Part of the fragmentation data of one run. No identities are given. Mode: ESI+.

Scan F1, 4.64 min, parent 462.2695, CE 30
masses = np.array([88.1119, 102.1279, 425.7657, 407.3207, 441.9904, 74.8841, 138.9104])
heights = np.array([100, 87, 80, 67, 67, 65, 65])

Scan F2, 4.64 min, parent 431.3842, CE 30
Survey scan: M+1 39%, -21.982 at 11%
masses = np.array([88.1119, 159.0650, 59.0604, 89.1151])
heights = np.array([100, 74, 64, 48])

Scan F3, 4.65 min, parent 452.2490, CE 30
masses = np.array([133.0859, 89.0598, 88.1113, 102.0913, 123.1176, 227.8838, 57.9042, 81.0689])
heights = np.array([100, 82, 59, 58, 53, 40, 39, 37])

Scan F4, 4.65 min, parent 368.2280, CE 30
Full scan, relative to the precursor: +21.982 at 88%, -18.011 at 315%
masses = np.array([340.2357, 147.1177, 146.6330, 67.9487, 56.0954])
heights = np.array([100, 42, 38, 36, 34])

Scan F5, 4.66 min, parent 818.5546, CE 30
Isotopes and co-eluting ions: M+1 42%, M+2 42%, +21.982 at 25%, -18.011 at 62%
masses = np.array([184.0732, 86.0962])
heights = np.array([100, 3])

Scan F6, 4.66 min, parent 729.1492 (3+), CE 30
masses = np.array([729.1494, 184.0733, 476.3176, 184.1695, 202.1079, 375.7651, 476.8214, 868.5529, 617.9045, 628.7552, 426.2727, 628.4171, 618.4070, 285.1823, 1151.7371, 629.0850, 1152.7369, 1001.1356])
heights = np.array([100, 31, 27, 24, 18, 17, 15, 15, 15, 15, 14, 13, 12, 12, 12, 11, 11, 10])

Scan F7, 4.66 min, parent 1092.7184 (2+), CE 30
masses = np.array([1092.7314, 184.1694, 385.2690, 166.1585, 942.6245, 285.1817, 2002.2571, 202.1074, 942.1212, 467.3501, 759.4976, 1094.2242, 1043.1719, 801.0346, 1719.0958, 901.5807, 943.1267, 668.4424])
heights = np.array([100, 69, 30, 24, 23, 20, 16, 16, 15, 15, 14, 14, 13, 13, 13, 11, 11, 11])

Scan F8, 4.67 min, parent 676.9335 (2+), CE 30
masses = np.array([184.0734, 658.9452, 659.4486, 202.1072, 476.3124, 166.1587, 284.1841, 868.5575, 656.7733, 274.6311, 292.1364, 251.9044])
heights = np.array([100, 98, 54, 19, 18, 15, 13, 12, 11, 9, 9, 8])

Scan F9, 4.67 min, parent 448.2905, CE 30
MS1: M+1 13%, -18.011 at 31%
masses = np.array([88.1120, 100.6923, 201.3475])
heights = np.array([100, 18, 18])

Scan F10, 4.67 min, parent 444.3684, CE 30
masses = np.array([88.1121, 344.3163, 59.0604, 283.2644, 88.0755, 263.8248, 195.8576, 145.1926, 199.0316])
heights = np.array([100, 96, 52, 46, 43, 42, 36, 34, 31])

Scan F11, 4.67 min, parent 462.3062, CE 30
masses = np.array([88.1120, 102.1274, 367.9945, 247.9116])
heights = np.array([100, 41, 33, 30])

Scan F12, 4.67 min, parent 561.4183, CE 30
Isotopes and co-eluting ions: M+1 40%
masses = np.array([88.1119, 285.7164, 221.9991])
heights = np.array([100, 5, 5])

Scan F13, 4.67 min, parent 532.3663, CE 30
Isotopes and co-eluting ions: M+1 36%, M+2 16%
masses = np.array([59.0603, 88.1122, 302.8611, 76.4660, 131.4181, 124.4142, 103.3056, 78.8641])
heights = np.array([100, 17, 12, 12, 11, 11, 10, 9])

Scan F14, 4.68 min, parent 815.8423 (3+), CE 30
masses = np.array([184.0732, 815.8441, 185.0768, 216.1241, 798.5671, 202.1086, 284.1830, 285.1829, 633.4621, 1130.6914, 367.2567])
heights = np.array([100, 7, 6, 5, 5, 3, 2, 2, 2, 2, 2])

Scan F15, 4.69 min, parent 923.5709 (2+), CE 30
masses = np.array([216.1229, 923.5730, 298.2012, 202.1073, 499.2991, 285.1812, 391.7434, 1548.9695, 166.1590, 1549.9413, 184.0737, 1265.7588, 581.3807, 816.5127, 768.4655, 485.2878, 715.9658, 675.4262])
heights = np.array([100, 53, 36, 26, 22, 22, 21, 17, 17, 14, 13, 13, 13, 13, 12, 12, 12, 11])

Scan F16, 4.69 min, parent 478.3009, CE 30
masses = np.array([88.1119, 61.7548, 109.0654, 121.9499, 314.4809, 57.8879])
heights = np.array([100, 7, 6, 6, 6, 5])

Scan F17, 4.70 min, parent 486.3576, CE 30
masses = np.array([88.1122, 339.2355, 99.8986, 367.2226, 133.9921, 158.1588, 59.0605])
heights = np.array([100, 90, 82, 73, 69, 66, 66])

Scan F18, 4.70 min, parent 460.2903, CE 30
masses = np.array([119.0852, 88.1120, 54.7597, 87.3460, 57.4452, 155.6770, 56.9122])
heights = np.array([100, 78, 41, 37, 37, 36, 36])

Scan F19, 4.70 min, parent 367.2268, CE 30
masses = np.array([339.2320, 367.2243, 341.7105, 171.2191, 270.7332])
heights = np.array([100, 36, 29, 28, 26])

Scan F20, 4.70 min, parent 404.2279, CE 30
masses = np.array([88.1118, 123.1165, 365.0073, 347.1527, 97.0649])
heights = np.array([100, 52, 43, 37, 37])

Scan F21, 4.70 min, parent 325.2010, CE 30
masses = np.array([121.1018])
heights = np.array([100])

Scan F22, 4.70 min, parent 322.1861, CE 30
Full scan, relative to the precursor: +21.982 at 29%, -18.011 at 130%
masses = np.array([272.3697, 99.0440, 203.6141, 139.1430, 251.1869, 50.1406])
heights = np.array([100, 97, 96, 94, 93, 88])

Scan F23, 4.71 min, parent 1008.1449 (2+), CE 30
masses = np.array([1008.1456, 216.1227, 184.1693, 166.1588, 285.1815, 202.1070, 298.2008, 385.2712, 499.3011, 858.0549, 857.5553, 485.2824, 367.2590, 801.0365, 284.1853, 617.9056, 901.5879, 759.9922])
heights = np.array([100, 58, 57, 27, 24, 21, 19, 15, 13, 13, 12, 12, 12, 11, 10, 10, 9, 9])

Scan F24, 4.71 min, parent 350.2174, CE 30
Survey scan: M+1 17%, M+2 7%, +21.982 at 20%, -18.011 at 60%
masses = np.array([157.9374, 90.1190, 192.3105, 83.7485, 160.3053, 87.3002, 71.2456])
heights = np.array([100, 75, 71, 70, 70, 69, 68])

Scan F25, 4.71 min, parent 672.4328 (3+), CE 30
masses = np.array([672.4337, 216.1232, 202.1073, 325.7234, 476.3185, 485.2872, 868.5560, 601.3932, 285.1839, 184.1698, 476.8204, 284.6835, 533.3347, 284.1858, 432.7822, 982.5846, 601.0601, 768.4664])
heights = np.array([100, 44, 31, 20, 18, 16, 15, 15, 15, 15, 15, 15, 13, 12, 12, 11, 11, 11])

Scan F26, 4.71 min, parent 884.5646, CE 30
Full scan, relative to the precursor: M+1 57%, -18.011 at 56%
masses = np.array([184.0732, 119.0853, 689.2419, 767.2909, 807.3207, 649.2123, 571.1611, 729.2722, 377.0547, 495.1373, 884.5733])
heights = np.array([100, 33, 17, 16, 12, 12, 7, 3, 3, 2, 2])

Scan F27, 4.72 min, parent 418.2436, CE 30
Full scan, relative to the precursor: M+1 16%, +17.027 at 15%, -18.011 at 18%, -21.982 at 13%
masses = np.array([88.1121, 59.0603, 258.8062, 105.9750, 65.0243, 123.0539])
heights = np.array([100, 61, 40, 39, 37, 35])

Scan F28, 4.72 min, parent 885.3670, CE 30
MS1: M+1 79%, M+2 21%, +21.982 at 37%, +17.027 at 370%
masses = np.array([184.0731, 119.0853, 768.2963, 808.3250, 690.2444, 650.2168, 120.0887, 185.0763, 689.2411, 730.2753, 649.2068, 571.1664, 572.1692, 807.3241, 767.2906, 377.0558, 378.0587, 612.2072])
heights = np.array([100, 52, 19, 18, 18, 10, 10, 8, 7, 7, 7, 6, 6, 5, 4, 3, 3, 2])

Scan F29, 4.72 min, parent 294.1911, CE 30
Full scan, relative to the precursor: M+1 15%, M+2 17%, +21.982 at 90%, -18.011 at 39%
masses = np.array([226.5141, 111.7432, 184.7244, 59.4037, 108.0203, 84.6270])
heights = np.array([100, 96, 95, 94, 90, 88])

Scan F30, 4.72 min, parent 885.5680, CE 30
masses = np.array([184.0733, 119.0854, 689.2415, 649.2122, 767.2882, 807.3225, 571.1658, 729.2761, 808.3301, 377.0548, 690.2473, 768.2928, 185.0767, 650.2156, 184.0524, 611.1944, 455.1002, 120.0894])
heights = np.array([100, 84, 35, 31, 30, 26, 12, 10, 9, 8, 7, 7, 6, 5, 4, 4, 4, 4])

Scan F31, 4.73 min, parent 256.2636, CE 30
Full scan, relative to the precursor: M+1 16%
masses = np.array([256.2638, 153.8870, 223.2437, 145.9498, 198.2392])
heights = np.array([100, 13, 13, 13, 11])

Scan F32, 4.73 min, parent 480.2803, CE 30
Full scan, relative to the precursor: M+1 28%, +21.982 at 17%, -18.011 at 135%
masses = np.array([88.1120, 154.0355, 97.0656, 313.0089])
heights = np.array([100, 43, 37, 37])

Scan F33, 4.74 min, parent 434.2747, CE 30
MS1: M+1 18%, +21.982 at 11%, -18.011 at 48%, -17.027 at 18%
masses = np.array([88.1121, 74.0965, 329.7830, 95.0856, 158.0426, 95.0599, 114.9696, 109.1015, 66.9192])
heights = np.array([100, 61, 44, 42, 41, 38, 37, 35, 35])

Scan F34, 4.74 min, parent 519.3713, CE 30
masses = np.array([59.0604, 100.2538, 148.2934])
heights = np.array([100, 64, 55])

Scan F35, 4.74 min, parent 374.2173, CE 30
masses = np.array([88.1118, 74.0966, 97.0640, 88.0799])
heights = np.array([100, 69, 57, 57])

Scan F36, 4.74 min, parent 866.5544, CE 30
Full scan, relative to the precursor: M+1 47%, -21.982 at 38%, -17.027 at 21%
masses = np.array([184.0732, 683.4686, 866.5550, 184.0524, 807.4701, 355.8351, 125.0002, 311.8660, 324.7137, 387.6726])
heights = np.array([100, 8, 6, 5, 4, 3, 2, 2, 2, 2])

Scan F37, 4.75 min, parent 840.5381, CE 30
masses = np.array([184.0732, 657.4512, 185.0771, 124.9998])
heights = np.array([100, 10, 6, 2])

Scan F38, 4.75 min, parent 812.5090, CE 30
masses = np.array([184.0732, 86.0965, 124.9994])
heights = np.array([100, 3, 2])

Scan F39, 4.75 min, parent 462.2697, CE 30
masses = np.array([88.1121, 202.1069, 97.0647, 99.0438, 90.9534, 187.0671, 435.1655, 362.6547])
heights = np.array([100, 79, 59, 56, 44, 42, 40, 38])

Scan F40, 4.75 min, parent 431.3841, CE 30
masses = np.array([88.1120, 330.1250, 129.1242, 185.0843, 159.0671, 75.8826])
heights = np.array([100, 53, 51, 50, 47, 47])

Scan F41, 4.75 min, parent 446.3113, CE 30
masses = np.array([88.1120, 59.0602, 331.0592, 440.8516])
heights = np.array([100, 53, 45, 36])

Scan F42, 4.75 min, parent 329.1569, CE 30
masses = np.array([87.3242, 329.1551, 197.0792, 140.7209, 108.4627, 181.9506])
heights = np.array([100, 92, 92, 87, 79, 76])

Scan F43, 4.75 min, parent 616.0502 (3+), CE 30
masses = np.array([216.1229, 616.0519, 391.7442, 202.1076, 544.6757, 485.2845, 545.0137, 699.4050, 284.6842, 982.5880, 284.1876, 775.4742, 285.1850, 533.3347, 774.9740, 392.2447, 983.5906, 325.7237])
heights = np.array([100, 57, 31, 26, 21, 20, 18, 17, 15, 14, 14, 14, 12, 12, 12, 10, 9, 9])

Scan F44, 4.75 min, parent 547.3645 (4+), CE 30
masses = np.array([547.3580, 334.7294, 202.1078, 585.3752, 507.0030, 284.6833, 718.4597, 506.6629, 522.0931, 476.3176, 507.3387, 184.1695, 284.1867, 285.1859, 485.2834, 576.3706, 412.6068, 647.1183])
heights = np.array([100, 62, 46, 43, 42, 33, 30, 29, 29, 28, 23, 23, 22, 21, 19, 18, 17, 16])

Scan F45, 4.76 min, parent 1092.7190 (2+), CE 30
masses = np.array([1092.7300, 184.1694, 385.2694, 285.1813, 942.6219, 1719.0908, 942.1300, 166.1588, 901.0825, 202.1069, 901.5863, 2002.2803, 302.1962, 467.3495, 943.1227, 800.5231, 2001.2208, 801.0353])
heights = np.array([100, 77, 22, 21, 21, 17, 17, 16, 16, 16, 14, 13, 13, 13, 12, 12, 11, 10])

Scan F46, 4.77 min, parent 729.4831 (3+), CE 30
masses = np.array([729.4837, 184.1696, 476.3179, 184.0734, 375.7643, 1151.7314, 476.8162, 202.1075, 628.7505, 1152.7214, 618.4091, 617.9089, 285.1830, 868.5538, 517.3547, 695.7868, 628.4182, 695.4571])
heights = np.array([100, 47, 37, 35, 27, 24, 23, 21, 20, 19, 18, 18, 16, 16, 15, 13, 12, 12])

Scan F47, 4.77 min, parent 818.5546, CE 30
masses = np.array([184.0732, 86.0963, 185.0767])
heights = np.array([100, 4, 3])

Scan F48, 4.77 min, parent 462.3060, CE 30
masses = np.array([216.1234, 123.1166, 202.1085, 88.1122, 418.4761, 364.2061, 285.1861, 102.1275, 316.7769, 97.0648, 143.0949, 72.0536, 189.7971])
heights = np.array([100, 92, 87, 59, 42, 41, 40, 40, 38, 38, 36, 35, 34])

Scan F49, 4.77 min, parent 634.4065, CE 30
masses = np.array([184.0732, 202.1083, 123.1169, 216.1235, 485.2830, 524.0291, 311.0772, 96.9235, 435.4481])
heights = np.array([100, 23, 16, 14, 9, 8, 7, 7, 7])

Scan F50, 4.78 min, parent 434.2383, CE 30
masses = np.array([88.1119, 97.0653, 74.0960, 50.4425, 60.3412, 81.6583, 165.3345, 57.6732])
heights = np.array([100, 78, 71, 58, 56, 53, 51, 49])

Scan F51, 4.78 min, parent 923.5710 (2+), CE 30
masses = np.array([216.1229, 923.5719, 298.2012, 202.1074, 499.3015, 285.1817, 166.1590, 1549.9441, 533.3320, 485.2851, 391.7433, 1548.9410, 817.0126, 674.9239, 675.4229, 816.5110, 217.1261, 581.3840])
heights = np.array([100, 54, 24, 21, 18, 18, 16, 16, 14, 14, 13, 12, 11, 11, 10, 10, 9, 9])

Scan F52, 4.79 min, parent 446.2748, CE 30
masses = np.array([88.1120, 59.0605, 102.1280, 171.1031])
heights = np.array([100, 28, 26, 23])

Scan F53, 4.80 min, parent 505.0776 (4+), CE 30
masses = np.array([284.6829, 505.0794, 202.1078, 585.3779, 334.7300, 285.1819, 216.1241, 412.2730, 335.2295, 485.2845, 1018.6580, 937.2141, 378.9144, 358.8890, 323.6229, 184.1683, 290.6033])
heights = np.array([100, 96, 86, 67, 57, 50, 48, 41, 39, 39, 36, 36, 35, 35, 33, 32, 31])

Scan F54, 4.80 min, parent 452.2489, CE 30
masses = np.array([123.1168, 120.0571, 89.0599, 133.0861, 410.2721, 321.0573, 436.6625, 89.0969])
heights = np.array([100, 91, 73, 66, 49, 47, 46, 41])

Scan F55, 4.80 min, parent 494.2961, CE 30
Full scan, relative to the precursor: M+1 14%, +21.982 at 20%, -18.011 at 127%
masses = np.array([190.6242, 85.2844, 101.2442, 176.6635, 53.9924])
heights = np.array([100, 94, 92, 91, 89])

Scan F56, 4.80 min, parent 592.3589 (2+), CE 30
masses = np.array([574.3684, 574.8710, 123.1170, 982.5820, 216.1240, 439.3807, 202.1066, 983.6002, 485.2889, 391.7435, 166.1590, 850.5562, 467.3142, 1114.3396, 367.2590, 699.4073, 173.5150, 1091.4611])
heights = np.array([100, 79, 46, 44, 43, 34, 28, 27, 26, 24, 23, 19, 18, 18, 16, 15, 14, 14])

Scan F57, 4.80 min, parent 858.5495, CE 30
masses = np.array([184.0732, 675.4610, 629.4124, 753.4008, 124.9996, 185.0767])
heights = np.array([100, 4, 4, 3, 2, 2])

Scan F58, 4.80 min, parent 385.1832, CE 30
masses = np.array([109.0650, 97.0650, 123.0420, 255.1210, 88.1121, 67.9422, 141.9183, 215.0981])
heights = np.array([100, 71, 67, 65, 61, 48, 43, 41])

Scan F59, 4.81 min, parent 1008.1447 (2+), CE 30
masses = np.array([1008.1465, 184.1694, 216.1231, 285.1814, 166.1589, 202.1073, 298.2013, 284.1864, 367.2592, 385.2711, 901.5925, 485.2861, 568.3631, 857.5549, 499.3013, 901.0844, 858.0570, 902.0844])
heights = np.array([100, 45, 40, 26, 20, 19, 17, 12, 12, 11, 11, 11, 11, 10, 10, 10, 9, 9])

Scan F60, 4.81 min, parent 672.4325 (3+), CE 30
masses = np.array([672.4332, 216.1229, 325.7224, 202.1068, 476.3185, 868.5613, 601.0601, 485.2862, 533.3344, 375.7673, 334.7277, 184.1695, 534.3528, 284.6843, 285.1831, 601.3923, 426.2742, 284.1862])
heights = np.array([100, 34, 25, 22, 20, 19, 18, 18, 17, 17, 16, 16, 16, 15, 15, 15, 12, 12])

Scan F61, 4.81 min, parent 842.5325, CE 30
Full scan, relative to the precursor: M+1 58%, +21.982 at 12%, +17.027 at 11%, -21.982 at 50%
masses = np.array([184.0731, 659.4633, 185.0762, 842.5420, 124.9997])
heights = np.array([100, 4, 3, 3, 2])

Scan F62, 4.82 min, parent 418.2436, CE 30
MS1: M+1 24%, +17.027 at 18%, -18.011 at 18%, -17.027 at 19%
masses = np.array([88.1121, 59.0605, 74.0960, 133.0764, 99.0437, 95.0857, 54.9697])
heights = np.array([100, 52, 47, 41, 39, 37, 35])

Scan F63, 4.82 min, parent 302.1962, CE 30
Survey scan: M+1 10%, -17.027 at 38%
masses = np.array([80.3174])
heights = np.array([100])

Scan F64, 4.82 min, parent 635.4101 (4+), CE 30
masses = np.array([635.4155, 184.0737, 202.1083, 216.1251, 284.1855, 533.3323, 1491.4835, 1335.2501, 391.7453, 917.5654, 518.9028, 1185.4362, 224.0201, 1334.8411, 313.2157, 469.0400, 1390.5725])
heights = np.array([100, 48, 40, 28, 26, 23, 22, 22, 21, 20, 20, 20, 19, 19, 18, 18, 18])

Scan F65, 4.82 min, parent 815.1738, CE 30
masses = np.array([184.0733, 216.1230, 202.1067, 185.0767, 123.1166, 285.1822, 86.0966, 184.1701, 166.1590, 485.2865])
heights = np.array([100, 7, 6, 6, 5, 4, 4, 3, 3, 2])

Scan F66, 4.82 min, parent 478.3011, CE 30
masses = np.array([88.1119, 97.0654, 97.9541, 104.9414])
heights = np.array([100, 7, 5, 4])

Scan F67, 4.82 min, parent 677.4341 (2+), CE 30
masses = np.array([658.9462, 659.4473, 659.9478, 1151.7290, 166.1590, 184.1699, 1152.7300, 508.3488, 367.2588, 202.1080, 476.3182, 677.4365, 485.2869, 375.7679, 868.5535, 850.5431, 285.1817, 768.4625])
heights = np.array([100, 83, 32, 24, 22, 21, 15, 15, 14, 13, 12, 12, 10, 9, 8, 8, 7, 7])

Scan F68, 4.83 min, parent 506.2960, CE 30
masses = np.array([88.1117, 349.1682, 483.5337])
heights = np.array([100, 46, 44])

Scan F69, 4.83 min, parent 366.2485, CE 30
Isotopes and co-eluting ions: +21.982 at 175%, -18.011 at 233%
masses = np.array([224.7472, 75.9116, 97.0646, 177.9354])
heights = np.array([100, 79, 75, 66])

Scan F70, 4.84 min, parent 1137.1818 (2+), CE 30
masses = np.array([216.1231, 1137.1941, 298.2017, 285.1820, 202.1076, 166.1589, 1138.6899, 499.3036, 1030.6229, 1977.1748, 284.1857, 889.0336, 929.5710, 1030.1188, 581.3826, 1031.1228, 568.3589, 888.5355])
heights = np.array([100, 65, 48, 42, 33, 32, 25, 24, 23, 21, 17, 15, 13, 13, 12, 12, 11, 11])

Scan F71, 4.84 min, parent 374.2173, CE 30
masses = np.array([88.1119, 59.0602, 293.9803, 240.2933, 240.9171, 160.0165])
heights = np.array([100, 69, 40, 39, 37, 37])

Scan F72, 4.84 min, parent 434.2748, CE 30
masses = np.array([88.1119, 59.0602, 99.0436, 298.9120, 157.0168, 74.0962, 183.1614])
heights = np.array([100, 88, 78, 68, 64, 64, 64])

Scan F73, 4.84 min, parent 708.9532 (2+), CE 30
masses = np.array([708.9531, 667.9141, 202.1070, 668.4167, 567.3633, 567.8646, 285.1824, 526.3240, 166.1592, 184.0731, 485.2889, 325.7224, 768.4625, 426.2724, 968.5697, 467.3118, 284.1857, 568.3617])
heights = np.array([100, 55, 39, 34, 19, 18, 15, 12, 10, 10, 9, 9, 8, 8, 7, 6, 6, 6])

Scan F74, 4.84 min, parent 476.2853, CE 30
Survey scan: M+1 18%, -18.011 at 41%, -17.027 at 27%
masses = np.array([59.0604, 88.1121, 55.8329, 102.1270, 160.2251, 254.4723])
heights = np.array([100, 43, 39, 38, 33, 32])

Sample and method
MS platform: Thermo Orbitrap ID-X Tribrid
Run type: pooled QC
Method: positive mode lipidomics, C18
Sample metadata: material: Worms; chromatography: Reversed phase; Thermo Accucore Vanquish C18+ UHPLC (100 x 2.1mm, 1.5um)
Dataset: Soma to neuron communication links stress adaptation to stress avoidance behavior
